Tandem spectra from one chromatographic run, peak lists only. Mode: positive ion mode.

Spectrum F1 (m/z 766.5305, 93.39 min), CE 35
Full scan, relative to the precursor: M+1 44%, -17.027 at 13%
strong (>30%): 750.407 751.233
medium (5-30%): 264.772 292.130 293.127 309.141 310.037 317.166 367.158 513.661 662.278 678.037 706.713 751.849

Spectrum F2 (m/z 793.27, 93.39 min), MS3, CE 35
strong (>30%): 291.414 379.135 387.307 617.687 667.435

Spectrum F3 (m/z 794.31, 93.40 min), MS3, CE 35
strong (>30%): 291.046 353.248 441.056 495.523 573.202 705.178 757.112 775.555
medium (5-30%): 309.061 323.222 485.677 511.212 582.139 768.564

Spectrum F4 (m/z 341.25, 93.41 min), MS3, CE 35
strong (>30%): 247.239 251.156 323.294
medium (5-30%): 106.940 120.904 134.978 149.001 159.095 173.414 177.129 178.925 191.084 199.279 235.168

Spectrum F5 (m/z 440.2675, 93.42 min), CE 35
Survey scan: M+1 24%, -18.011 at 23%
strong (>30%): 422.015
medium (5-30%): 195.050 263.266 277.136 279.052 294.166 329.882 387.217 388.790 393.749 404.202 405.209 409.370 423.435

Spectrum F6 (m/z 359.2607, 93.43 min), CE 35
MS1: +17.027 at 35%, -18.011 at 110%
strong (>30%): 341.266
medium (5-30%): 251.289 265.313
weak (<5%): 108.961 120.994 177.054 205.263 210.967 269.067 303.237 312.944 315.126

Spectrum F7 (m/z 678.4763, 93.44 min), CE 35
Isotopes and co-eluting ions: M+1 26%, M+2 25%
strong (>30%): 661.363
medium (5-30%): 535.268 617.464
weak (<5%): 253.145 255.283 335.373 381.341 496.939 511.410 529.235 573.093 628.823 649.932 668.636

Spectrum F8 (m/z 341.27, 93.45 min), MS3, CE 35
strong (>30%): 120.972 159.082 172.850 186.980 233.066 247.312 251.312 323.380
medium (5-30%): 144.956 149.397 196.199 229.024 235.317 257.233

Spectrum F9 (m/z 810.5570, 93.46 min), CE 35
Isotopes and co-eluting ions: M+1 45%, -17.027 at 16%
strong (>30%): 793.343
medium (5-30%): 335.266
weak (<5%): 235.132 247.159 267.097 273.048 309.142 397.316 425.211 617.278 667.239 687.077 705.299 749.326

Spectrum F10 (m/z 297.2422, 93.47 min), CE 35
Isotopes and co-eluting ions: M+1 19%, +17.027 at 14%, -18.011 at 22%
strong (>30%): 279.123
medium (5-30%): 238.961
weak (<5%): 96.915 139.015 152.824 195.209 197.041 213.086 221.120 223.205 237.197 253.275 255.208 261.278

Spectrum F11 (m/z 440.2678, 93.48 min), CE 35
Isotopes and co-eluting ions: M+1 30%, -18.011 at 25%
strong (>30%): 404.943 421.987 422.877
medium (5-30%): 117.125 153.153 177.207 191.219 201.197 205.262 318.974 353.067 366.375 393.689 431.094

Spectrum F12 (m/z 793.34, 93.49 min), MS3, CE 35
strong (>30%): 262.730 335.390 355.554 514.770 687.631
medium (5-30%): 343.256

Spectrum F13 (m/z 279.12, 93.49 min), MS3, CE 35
strong (>30%): 109.100 168.870 203.182 221.271 261.143
medium (5-30%): 85.049 111.034 132.946 161.046 162.967 173.161 193.306 233.349 243.320

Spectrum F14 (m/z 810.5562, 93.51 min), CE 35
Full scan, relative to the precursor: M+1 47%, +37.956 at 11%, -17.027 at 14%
strong (>30%): 793.269
medium (5-30%): 291.194
weak (<5%): 237.160 264.940 309.289 317.365 335.107 343.213 455.164 511.123 643.427 667.322 705.149 749.454

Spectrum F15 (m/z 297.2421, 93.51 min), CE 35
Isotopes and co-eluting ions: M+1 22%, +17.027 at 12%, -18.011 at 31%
strong (>30%): 279.188
medium (5-30%): 239.191
weak (<5%): 139.042 197.123 221.111 237.298 243.207 255.216 261.232

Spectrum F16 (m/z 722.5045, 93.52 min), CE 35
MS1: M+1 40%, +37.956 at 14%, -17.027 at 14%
strong (>30%): 705.343 706.371
weak (<5%): 221.070 235.182 291.278 309.275 335.075 353.241 385.054 441.252 574.365 599.182 617.527 618.376

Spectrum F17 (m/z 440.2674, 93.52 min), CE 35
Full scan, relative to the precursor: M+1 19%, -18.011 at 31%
strong (>30%): 422.065
medium (5-30%): 173.100 219.113 263.161 280.873 295.025 356.828 359.212 369.349 390.875 404.811 405.459 408.358 409.350

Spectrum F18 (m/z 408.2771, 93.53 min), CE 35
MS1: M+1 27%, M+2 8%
strong (>30%): 337.343 343.324 359.246 377.170 390.388
medium (5-30%): 177.020 179.045 231.236 287.161 304.969 370.109 380.063 391.183

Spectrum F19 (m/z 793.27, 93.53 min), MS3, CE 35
strong (>30%): 359.432 705.658
medium (5-30%): 261.093 291.137 669.113 746.302

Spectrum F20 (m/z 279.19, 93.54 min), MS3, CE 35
strong (>30%): 169.073 203.232 221.273 237.218 243.270 261.266
medium (5-30%): 94.945 109.052 133.157 137.238 146.906 165.218 179.124 183.079

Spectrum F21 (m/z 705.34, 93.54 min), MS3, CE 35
strong (>30%): 290.889 309.261 366.972 415.004 447.146 485.477 599.252 687.579

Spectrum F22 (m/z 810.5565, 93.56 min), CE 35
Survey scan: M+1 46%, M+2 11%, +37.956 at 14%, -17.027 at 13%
strong (>30%): 793.418
medium (5-30%): 291.298 467.353
weak (<5%): 305.158 309.153 335.074 353.223 397.051 441.171 449.356 528.942 617.696 661.547 667.469

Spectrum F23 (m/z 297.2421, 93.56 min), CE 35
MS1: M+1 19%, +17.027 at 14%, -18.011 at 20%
strong (>30%): 279.232
medium (5-30%): 239.139
weak (<5%): 139.003 153.149 169.008 183.188 197.120 211.239 221.208 237.260 251.304 255.186 261.062

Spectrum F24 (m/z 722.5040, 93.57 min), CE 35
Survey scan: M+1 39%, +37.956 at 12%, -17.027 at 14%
strong (>30%): 705.398 706.425
medium (5-30%): 661.431
weak (<5%): 291.009 309.163 335.074 367.284 423.088 458.787 511.614 579.262 617.365 618.763 674.531

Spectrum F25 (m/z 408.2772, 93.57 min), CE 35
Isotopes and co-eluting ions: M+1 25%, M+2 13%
strong (>30%): 217.186 224.864 234.995 247.295 287.034 337.280 341.051 348.837 355.212 359.180 367.234 373.387 390.198 390.921

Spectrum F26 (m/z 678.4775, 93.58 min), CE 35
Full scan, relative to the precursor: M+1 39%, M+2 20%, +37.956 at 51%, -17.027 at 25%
strong (>30%): 661.477
medium (5-30%): 235.082 335.338 352.929 469.379 508.419 660.640
weak (<5%): 291.147 293.335 363.225 467.683 473.133 617.365 659.867

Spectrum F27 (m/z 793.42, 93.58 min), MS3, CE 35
strong (>30%): 271.406 310.755 379.030

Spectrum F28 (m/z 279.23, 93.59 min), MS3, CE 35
strong (>30%): 109.006 221.185 243.213 261.205
medium (5-30%): 94.941 96.918 110.863 137.170 169.028 183.034 184.950 203.136 219.354 237.260

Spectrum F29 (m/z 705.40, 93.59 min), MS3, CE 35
strong (>30%): 291.168 359.311 617.322
medium (5-30%): 239.333 245.541 247.284 255.242 279.174 299.248 317.248 323.284 425.492 503.677 547.028

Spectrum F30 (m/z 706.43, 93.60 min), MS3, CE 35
strong (>30%): 211.884 221.093 292.189 299.238 317.650 350.187 353.649 422.660 573.346 579.705 618.286
medium (5-30%): 219.185 278.046 291.360

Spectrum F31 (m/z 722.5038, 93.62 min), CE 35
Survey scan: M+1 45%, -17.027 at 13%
strong (>30%): 705.313 706.428
medium (5-30%): 291.319
weak (<5%): 265.139 292.357 309.264 323.185 335.228 353.126 397.234 579.288 617.372 661.366 686.865

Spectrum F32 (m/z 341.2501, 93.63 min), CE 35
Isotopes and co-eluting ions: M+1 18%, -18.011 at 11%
strong (>30%): 323.262
medium (5-30%): 169.006 173.064 247.095
weak (<5%): 121.095 135.154 142.903 148.918 158.918 210.965 217.236 295.282 299.304 305.303

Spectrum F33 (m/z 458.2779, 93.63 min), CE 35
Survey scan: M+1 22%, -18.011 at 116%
strong (>30%): 409.149 422.265 440.131 441.159
medium (5-30%): 205.093 257.209 325.255 345.014 367.214 395.250 399.385 413.250 423.149 427.119

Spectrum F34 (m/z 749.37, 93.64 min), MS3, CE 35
strong (>30%): 309.469 317.331 387.289 573.321
medium (5-30%): 247.589 252.696 291.500 335.018 416.517 422.776 469.710 661.707 705.078

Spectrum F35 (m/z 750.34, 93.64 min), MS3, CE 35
strong (>30%): 235.169 278.967 291.432 333.495 387.229 624.172 643.008 706.614
medium (5-30%): 513.389 529.648

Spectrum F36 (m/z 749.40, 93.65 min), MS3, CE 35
strong (>30%): 291.467 335.268 705.464
medium (5-30%): 219.160 265.016 297.105 353.451 359.484 469.218 617.243 622.652 661.477 702.891 731.494

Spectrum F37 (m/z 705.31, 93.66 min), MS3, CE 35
strong (>30%): 291.198 335.199 617.317
medium (5-30%): 217.091 220.623 279.332 298.970 314.984 317.332 319.214 340.790 343.409 441.389 529.326

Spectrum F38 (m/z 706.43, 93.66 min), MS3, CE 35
strong (>30%): 247.335 290.515 291.399 309.821 335.037 353.205 387.228 424.875 469.284 486.453 529.528 530.647 580.261 661.486

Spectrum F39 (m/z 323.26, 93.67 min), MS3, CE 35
strong (>30%): 155.054 169.148 182.969 245.328 247.227 305.189
medium (5-30%): 133.100 147.102 171.335 209.012 263.054 265.290 279.337 295.388

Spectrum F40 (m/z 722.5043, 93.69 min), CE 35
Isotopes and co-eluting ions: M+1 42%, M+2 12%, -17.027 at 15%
strong (>30%): 705.385
medium (5-30%): 291.254 334.933
weak (<5%): 235.142 247.278 264.916 299.140 322.912 343.079 353.031 397.155 529.194 616.979 661.128

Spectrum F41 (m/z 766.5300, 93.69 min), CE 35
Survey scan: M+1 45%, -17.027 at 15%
strong (>30%): 749.397
medium (5-30%): 291.286
weak (<5%): 247.231 309.221 335.172 353.289 378.901 397.158 469.274 485.158 617.436 623.323 661.270 705.275

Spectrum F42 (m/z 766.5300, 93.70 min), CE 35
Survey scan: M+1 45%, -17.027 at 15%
strong (>30%): 749.436 750.498
medium (5-30%): 291.255 623.379 705.542 706.339
weak (<5%): 264.973 292.123 323.127 334.960 442.436 470.326 617.251 661.683

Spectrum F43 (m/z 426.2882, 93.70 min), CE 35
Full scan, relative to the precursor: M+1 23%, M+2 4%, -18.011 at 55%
strong (>30%): 408.110
medium (5-30%): 149.046 245.266 263.300 281.219 329.858 340.286 356.182 373.066 377.393 385.022 390.002 390.928 409.127

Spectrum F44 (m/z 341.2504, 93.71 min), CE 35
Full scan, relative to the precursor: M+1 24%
strong (>30%): 323.353
medium (5-30%): 158.966 169.132 173.041 305.299
weak (<5%): 109.069 121.055 135.023 149.189 187.010 190.965 283.184 295.277 299.135

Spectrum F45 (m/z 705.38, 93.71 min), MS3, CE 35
strong (>30%): 291.245 335.086 661.228 687.627
medium (5-30%): 235.139 253.235 265.051 299.086 343.434 353.282 485.312 573.590 617.259 642.852

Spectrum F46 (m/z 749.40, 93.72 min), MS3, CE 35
strong (>30%): 291.249 335.092 340.927 353.463 485.437 623.437 705.379 731.012
medium (5-30%): 247.348 289.343 309.226 441.168 513.227 529.473

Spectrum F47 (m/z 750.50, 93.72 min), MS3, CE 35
strong (>30%): 291.054 336.498 706.375
medium (5-30%): 247.309 248.152 292.386 335.896 383.163 432.456 475.152 485.302 529.478 557.257 623.578

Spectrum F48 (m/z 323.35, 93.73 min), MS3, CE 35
strong (>30%): 168.957 305.356
medium (5-30%): 118.769 125.234 149.082 155.073 183.084 224.709 245.272 247.211 253.260 277.156 287.537 303.217

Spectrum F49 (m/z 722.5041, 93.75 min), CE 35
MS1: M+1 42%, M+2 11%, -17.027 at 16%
strong (>30%): 705.300
medium (5-30%): 291.262 335.139
weak (<5%): 265.136 309.066 317.353 353.330 397.259 423.116 469.332 573.297 579.265 617.345 661.452

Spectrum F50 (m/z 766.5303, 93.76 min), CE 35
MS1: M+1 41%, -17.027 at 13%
strong (>30%): 749.370 750.429
medium (5-30%): 291.270 706.479
weak (<5%): 264.936 309.077 335.153 343.377 353.217 379.054 425.228 529.365 623.406 705.476

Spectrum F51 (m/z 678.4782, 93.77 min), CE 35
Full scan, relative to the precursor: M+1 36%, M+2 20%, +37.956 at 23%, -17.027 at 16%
strong (>30%): 661.295
medium (5-30%): 291.201 617.488
weak (<5%): 247.309 264.958 309.123 317.150 335.238 352.864 467.255 485.262 529.259 535.169 573.467

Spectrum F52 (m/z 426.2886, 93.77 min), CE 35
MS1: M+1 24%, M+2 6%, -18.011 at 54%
strong (>30%): 408.093
medium (5-30%): 132.944 149.021 185.149 214.885 263.141 328.690 332.286 377.437 385.196 391.203 395.029 398.255 408.943

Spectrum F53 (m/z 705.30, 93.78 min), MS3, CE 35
strong (>30%): 335.214 661.329
medium (5-30%): 219.205 220.993 267.139 291.356 309.286 315.386 423.446 429.600 507.681
weak (<5%): 247.279 353.204 687.484

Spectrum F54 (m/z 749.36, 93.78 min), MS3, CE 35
strong (>30%): 223.147 247.274 264.994 291.611 309.288 327.182 334.781 396.874 485.375 513.296 573.188 617.591 661.152 705.426

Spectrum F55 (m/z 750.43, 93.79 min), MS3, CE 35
strong (>30%): 247.491 253.430 291.125 308.667 336.178 385.750 617.353 662.607 705.178 706.171 706.822 732.289
medium (5-30%): 353.304

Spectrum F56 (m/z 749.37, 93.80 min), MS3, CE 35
strong (>30%): 236.929 402.852 555.603 617.441 633.804 637.264
medium (5-30%): 267.417 273.055 277.637 291.321 316.944 385.388 469.232 485.523

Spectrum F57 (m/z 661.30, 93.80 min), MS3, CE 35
strong (>30%): 235.130 309.154 334.979 385.089 555.037
medium (5-30%): 255.118 279.112 291.580 316.850 343.483 361.283 513.384 519.766

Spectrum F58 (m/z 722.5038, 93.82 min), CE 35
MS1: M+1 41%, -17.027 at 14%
strong (>30%): 705.383
medium (5-30%): 291.249
weak (<5%): 221.154 247.197 254.978 265.024 309.260 335.155 378.856 397.239 485.191 579.254 617.115 661.252

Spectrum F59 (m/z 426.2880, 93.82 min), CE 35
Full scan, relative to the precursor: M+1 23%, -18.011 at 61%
strong (>30%): 408.032
medium (5-30%): 193.023 268.281 281.317 286.253 305.360 326.110 348.275 354.867 357.335 366.101 385.088 395.126 409.285

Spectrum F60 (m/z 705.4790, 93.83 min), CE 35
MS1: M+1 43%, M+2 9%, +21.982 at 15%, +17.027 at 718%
strong (>30%): 279.148 291.320 299.278 305.192 308.920 335.259 372.014 441.501 513.275 529.124 579.460 644.943 659.439 687.540

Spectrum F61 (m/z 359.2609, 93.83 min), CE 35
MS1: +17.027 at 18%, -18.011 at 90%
strong (>30%): 341.273
medium (5-30%): 315.371
weak (<5%): 108.965 132.920 151.143 172.937 177.007 233.223 245.271 257.275 323.381 341.874

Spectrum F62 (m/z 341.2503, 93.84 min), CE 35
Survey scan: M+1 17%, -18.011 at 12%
strong (>30%): 323.360
medium (5-30%): 173.072
weak (<5%): 135.102 143.023 149.092 158.928 163.094 169.127 187.064 210.963 247.165 277.192 295.308 299.363

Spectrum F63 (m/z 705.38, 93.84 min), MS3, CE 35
strong (>30%): 235.312 265.085 291.182 317.249 353.172 485.317 579.155 617.462 661.399
medium (5-30%): 247.329 253.172 273.187 397.165 687.218

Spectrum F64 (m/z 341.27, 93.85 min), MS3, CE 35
strong (>30%): 120.990 158.959 173.057 186.961 233.313 247.223 251.199 323.242
medium (5-30%): 118.653 122.970 199.244 235.288 243.058 279.035

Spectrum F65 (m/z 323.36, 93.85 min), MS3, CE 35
strong (>30%): 175.301 203.218 245.216 251.163 277.383
medium (5-30%): 97.008 121.160 141.093 180.919 229.356 243.241 247.148 267.436 305.200

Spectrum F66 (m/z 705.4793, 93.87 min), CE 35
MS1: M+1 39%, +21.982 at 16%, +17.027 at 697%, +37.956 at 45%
strong (>30%): 291.120 617.417 661.498
medium (5-30%): 264.885 299.166 317.308 335.372 349.125 511.521 535.263 569.160 579.003 669.733 687.178

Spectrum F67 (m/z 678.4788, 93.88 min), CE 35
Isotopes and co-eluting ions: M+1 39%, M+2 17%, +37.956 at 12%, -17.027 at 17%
strong (>30%): 661.335 662.427
medium (5-30%): 291.269 617.516
weak (<5%): 264.943 292.361 298.922 318.269 335.041 353.100 397.197 535.268 573.310 574.477

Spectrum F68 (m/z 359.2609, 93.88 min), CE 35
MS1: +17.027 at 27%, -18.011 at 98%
strong (>30%): 341.229
medium (5-30%): 251.275 265.310
weak (<5%): 120.958 173.021 205.036 247.046 313.297 315.348 324.082 330.983 341.861

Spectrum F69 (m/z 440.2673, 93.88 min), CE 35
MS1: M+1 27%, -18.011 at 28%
strong (>30%): 353.342 386.812 421.479 422.345
medium (5-30%): 177.015 186.877 250.923 298.921 315.061 342.399 347.872 394.162 395.030 409.261

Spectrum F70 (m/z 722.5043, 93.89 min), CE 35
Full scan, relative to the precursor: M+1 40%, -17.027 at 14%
strong (>30%): 706.358
medium (5-30%): 707.399
weak (<5%): 291.363 292.301 309.124 335.004 336.393 353.158 442.518 574.354 580.130 618.456 619.494 662.533

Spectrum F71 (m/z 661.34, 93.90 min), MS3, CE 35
strong (>30%): 247.459 291.337 317.458 335.503 529.203
medium (5-30%): 217.308 220.673 289.101 353.223 397.260 450.668 535.588 573.134 617.392

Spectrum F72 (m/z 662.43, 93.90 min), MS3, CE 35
strong (>30%): 222.906 317.418 511.489 555.951 644.127
medium (5-30%): 292.422 397.846

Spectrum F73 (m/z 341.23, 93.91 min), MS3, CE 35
strong (>30%): 173.112 233.285 251.337
medium (5-30%): 109.099 135.153 143.086 149.254 177.072 201.221 215.294 239.110 245.380 313.039 323.454

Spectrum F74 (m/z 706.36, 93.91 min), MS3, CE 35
strong (>30%): 216.319 291.353 292.211 308.895 318.251 323.227 336.104 367.411 398.340 424.058 435.613 486.433 579.349 662.366

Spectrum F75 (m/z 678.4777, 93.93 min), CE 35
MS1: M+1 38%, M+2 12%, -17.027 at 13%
strong (>30%): 661.349 662.365
medium (5-30%): 291.346
weak (<5%): 235.122 308.779 336.242 352.960 411.125 423.843 441.395 498.146 598.167 617.401 618.531

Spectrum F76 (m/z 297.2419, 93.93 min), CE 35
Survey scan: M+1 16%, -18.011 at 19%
strong (>30%): 279.192
medium (5-30%): 239.166
weak (<5%): 97.060 139.121 147.025 165.076 170.912 197.043 210.965 221.217 225.195 237.278 251.209 261.175

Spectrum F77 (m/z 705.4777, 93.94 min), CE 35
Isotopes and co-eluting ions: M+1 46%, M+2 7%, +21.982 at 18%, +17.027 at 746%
strong (>30%): 247.295 279.073 291.225 343.125 477.158 579.322 593.056 598.715
medium (5-30%): 271.252 317.384 519.067 546.508 661.423 688.722

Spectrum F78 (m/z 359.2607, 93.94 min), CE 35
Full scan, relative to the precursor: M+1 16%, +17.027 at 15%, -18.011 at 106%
strong (>30%): 341.315
medium (5-30%): 251.267 265.274
weak (<5%): 135.147 172.950 183.105 207.133 211.134 253.283 310.002 315.176

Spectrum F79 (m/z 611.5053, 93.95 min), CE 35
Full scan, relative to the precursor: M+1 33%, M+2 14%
strong (>30%): 467.460
medium (5-30%): 383.390 401.111 485.163
weak (<5%): 268.198 326.380 371.995 408.415 484.235 485.825 558.161

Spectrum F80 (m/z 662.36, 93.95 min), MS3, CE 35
strong (>30%): 291.294 292.359 335.170 448.226 535.380 573.606 574.409 617.249
medium (5-30%): 192.784 234.990 265.215 353.338 441.596 643.734

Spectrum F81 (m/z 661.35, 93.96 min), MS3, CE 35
strong (>30%): 279.167 291.264 335.361 535.162 573.228
medium (5-30%): 214.170 265.484 298.838 323.099 387.198 466.125 555.631 557.742 617.367

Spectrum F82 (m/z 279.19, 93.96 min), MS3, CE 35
strong (>30%): 203.096 221.143 237.224 261.271
medium (5-30%): 94.999 164.921 169.099 173.116 175.039 183.127 219.382 231.664 235.367 243.300

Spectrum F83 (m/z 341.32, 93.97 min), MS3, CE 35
strong (>30%): 233.307 251.237 279.102
medium (5-30%): 132.977 160.920 163.125 173.012 185.181 187.105 247.297 259.368 313.339 323.605
weak (<5%): 231.187

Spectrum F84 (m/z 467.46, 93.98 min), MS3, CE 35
strong (>30%): 215.197 451.379
medium (5-30%): 155.135 171.005 183.030 233.005 295.148 313.227 411.521
weak (<5%): 169.281 225.021 279.373 369.603 429.398

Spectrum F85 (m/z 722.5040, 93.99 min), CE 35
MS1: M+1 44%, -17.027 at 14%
strong (>30%): 705.336 706.447
medium (5-30%): 291.325
weak (<5%): 264.957 279.238 309.129 335.127 343.061 422.842 529.355 573.292 579.247 617.204 661.472

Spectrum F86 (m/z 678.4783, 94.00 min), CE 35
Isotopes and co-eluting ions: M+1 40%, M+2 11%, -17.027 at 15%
strong (>30%): 661.343 662.362
medium (5-30%): 291.315 573.271
weak (<5%): 265.025 278.974 309.094 317.668 335.249 335.950 530.268 535.356 536.199 618.366

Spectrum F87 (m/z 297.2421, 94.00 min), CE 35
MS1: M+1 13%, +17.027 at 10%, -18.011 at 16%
strong (>30%): 279.181
medium (5-30%): 197.063 239.135
weak (<5%): 109.041 138.935 153.034 155.062 203.249 211.074 221.176 237.183 243.297 255.261 261.252

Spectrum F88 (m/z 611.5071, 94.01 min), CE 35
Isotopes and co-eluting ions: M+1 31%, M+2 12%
strong (>30%): 467.464
medium (5-30%): 383.329 400.908 485.109
weak (<5%): 465.369 483.541 496.735 506.993 507.803 575.064 579.814 593.276

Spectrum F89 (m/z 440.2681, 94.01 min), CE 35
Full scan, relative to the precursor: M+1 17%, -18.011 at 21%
strong (>30%): 386.247 422.308
medium (5-30%): 137.068 187.225 241.014 253.253 267.070 277.108 289.123 353.396 378.445 404.260 405.181 421.373

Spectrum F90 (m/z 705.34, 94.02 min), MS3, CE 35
strong (>30%): 232.954 291.126 299.282 335.008 441.420 485.467 599.222 617.508 661.380
medium (5-30%): 255.031 264.804 323.003 469.041 633.904

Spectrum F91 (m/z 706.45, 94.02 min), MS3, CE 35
strong (>30%): 291.261 299.362 305.749 431.045 469.455 661.201 686.989
medium (5-30%): 244.285 255.229 292.148 315.099 333.973 360.282 688.393

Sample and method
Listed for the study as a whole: food metagenome, blank sample
Acquired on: LTQ-FT (Thermo Fisher Scientific)
This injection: food: Yogurt; organism: food metagenome
Study: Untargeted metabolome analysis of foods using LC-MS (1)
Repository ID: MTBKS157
